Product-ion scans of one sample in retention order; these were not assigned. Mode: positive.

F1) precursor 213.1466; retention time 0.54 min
84.959 ... 48
102.972 ... 9
115.970 ... 14
124.973 ... 14
133.980 ... 59
134.981 ... 10
142.985 ... 100
143.986 ... 21
158.988 ... 8
172.966 ... 34
174.981 ... 11
176.942 ... 10
176.982 ... 15
200.948 ... 10

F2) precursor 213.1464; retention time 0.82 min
84.960 ... 43
102.975 ... 13
106.965 ... 6
124.973 ... 10
133.980 ... 68
134.976 ... 7
142.985 ... 100
143.985 ... 10
152.952 ... 6
158.928 ... 13
172.965 ... 12
174.987 ... 9
176.939 ... 8
194.903 ... 7

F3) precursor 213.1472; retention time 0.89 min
84.960 ... 57
102.970 ... 11
124.973 ... 11
133.980 ... 77
134.978 ... 11
142.985 ... 100
143.988 ... 14
163.964 ... 8
172.967 ... 13
174.982 ... 12
176.982 ... 9
193.951 ... 7
194.909 ... 7
200.947 ... 9

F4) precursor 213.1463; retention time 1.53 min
84.960 ... 52
102.971 ... 16
124.975 ... 15
133.981 ... 49
134.944 ... 8
134.983 ... 8
142.985 ... 100
143.988 ... 8
158.927 ... 9
168.975 ... 11
170.964 ... 14
172.970 ... 12
174.983 ... 10
194.950 ... 10

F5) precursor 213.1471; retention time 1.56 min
84.960 ... 54
102.970 ... 16
115.970 ... 11
124.974 ... 11
133.981 ... 82
134.945 ... 9
142.984 ... 100
143.985 ... 21
163.962 ... 9
170.961 ... 9
172.966 ... 21
174.986 ... 11
188.970 ... 10
194.952 ... 9

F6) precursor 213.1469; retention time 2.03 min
84.960 ... 44
102.970 ... 10
115.969 ... 7
124.974 ... 8
133.980 ... 53
142.985 ... 100
143.986 ... 9
163.963 ... 14
170.964 ... 8
172.970 ... 13
174.984 ... 8
188.974 ... 6
194.909 ... 5
200.946 ... 6

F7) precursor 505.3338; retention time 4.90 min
320.886 ... 6
369.878 ... 5
389.852 ... 6
505.335 ... 100

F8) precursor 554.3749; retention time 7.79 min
554.372 ... 100
554.875 ... 67

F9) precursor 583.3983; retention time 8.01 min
558.024 ... 6
583.396 ... 100

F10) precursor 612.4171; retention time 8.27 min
184.074 ... 5
612.414 ... 100

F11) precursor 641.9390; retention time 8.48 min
184.076 ... 7
390.853 ... 11
460.813 ... 7
461.815 ... 7
641.938 ... 100

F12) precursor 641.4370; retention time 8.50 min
502.802 ... 4
641.436 ... 100

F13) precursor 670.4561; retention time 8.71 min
90.977 ... 4
670.460 ... 100

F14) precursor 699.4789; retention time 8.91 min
90.978 ... 5
158.966 ... 10
226.953 ... 20
362.928 ... 4
699.477 ... 100

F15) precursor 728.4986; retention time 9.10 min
184.076 ... 4
252.877 ... 4
320.864 ... 8
618.774 ... 5
725.496 ... 6
725.828 ... 4
728.502 ... 100

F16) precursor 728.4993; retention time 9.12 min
226.950 ... 4
725.509 ... 4
728.501 ... 100

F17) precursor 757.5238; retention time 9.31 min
184.074 ... 10
216.922 ... 6
226.949 ... 9
757.518 ... 100

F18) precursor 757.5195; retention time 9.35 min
90.977 ... 5
184.077 ... 11
226.954 ... 9
757.523 ... 100

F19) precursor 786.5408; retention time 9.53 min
90.978 ... 4
158.966 ... 4
184.073 ... 25
226.952 ... 15
330.889 ... 4
398.877 ... 5
420.860 ... 4
448.847 ... 4
466.861 ... 6
534.852 ... 5
540.800 ... 4
603.544 ... 6
605.555 ... 6
786.541 ... 100

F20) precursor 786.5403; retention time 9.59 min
158.962 ... 5
184.075 ... 31
226.953 ... 17
330.891 ... 7
398.875 ... 8
466.860 ... 9
534.845 ... 6
556.833 ... 5
558.802 ... 5
605.561 ... 9
784.516 ... 5
786.539 ... 100

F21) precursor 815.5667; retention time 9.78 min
184.072 ... 21
184.889 ... 4
207.997 ... 6
226.954 ... 14
815.561 ... 100

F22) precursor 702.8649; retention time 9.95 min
90.978 ... 6
158.965 ... 34
226.952 ... 100
294.945 ... 6
362.928 ... 12
430.916 ... 7

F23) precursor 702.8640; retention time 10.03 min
90.977 ... 6
158.965 ... 18
226.953 ... 100
227.957 ... 4
265.966 ... 4
294.935 ... 6
362.929 ... 15
430.914 ... 6

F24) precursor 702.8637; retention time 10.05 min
90.976 ... 8
158.965 ... 27
226.952 ... 100
294.942 ... 7
362.925 ... 14
430.913 ... 5

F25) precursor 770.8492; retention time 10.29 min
158.965 ... 18
226.951 ... 100
265.965 ... 7
294.937 ... 7
362.926 ... 23
430.911 ... 17

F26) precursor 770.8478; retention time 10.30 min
129.991 ... 5
158.965 ... 22
226.951 ... 100
265.965 ... 6
294.941 ... 9
362.926 ... 24
430.912 ... 11

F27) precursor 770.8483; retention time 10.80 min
90.977 ... 6
158.965 ... 16
226.952 ... 100
227.956 ... 5
265.964 ... 8
294.940 ... 7
362.926 ... 27
430.916 ... 14

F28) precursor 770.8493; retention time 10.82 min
90.977 ... 7
129.988 ... 6
158.964 ... 28
226.952 ... 100
265.964 ... 8
294.941 ... 9
362.928 ... 21
430.917 ... 11

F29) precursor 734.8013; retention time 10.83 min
90.975 ... 9
129.987 ... 5
158.965 ... 31
216.922 ... 5
226.952 ... 100
265.965 ... 14
294.941 ... 5
362.927 ... 12
430.920 ... 8

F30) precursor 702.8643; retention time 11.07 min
90.976 ... 6
158.965 ... 24
226.952 ... 100
227.955 ... 4
265.963 ... 6
294.939 ... 6
362.926 ... 12
430.915 ... 6

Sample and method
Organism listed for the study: Mus musculus
Mass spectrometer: impact
Study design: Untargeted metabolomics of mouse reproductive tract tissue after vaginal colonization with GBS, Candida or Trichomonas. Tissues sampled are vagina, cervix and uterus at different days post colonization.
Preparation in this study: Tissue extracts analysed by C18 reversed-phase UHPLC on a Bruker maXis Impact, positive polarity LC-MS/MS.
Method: C18 RP-UHPLC positive maXis Impact
Repository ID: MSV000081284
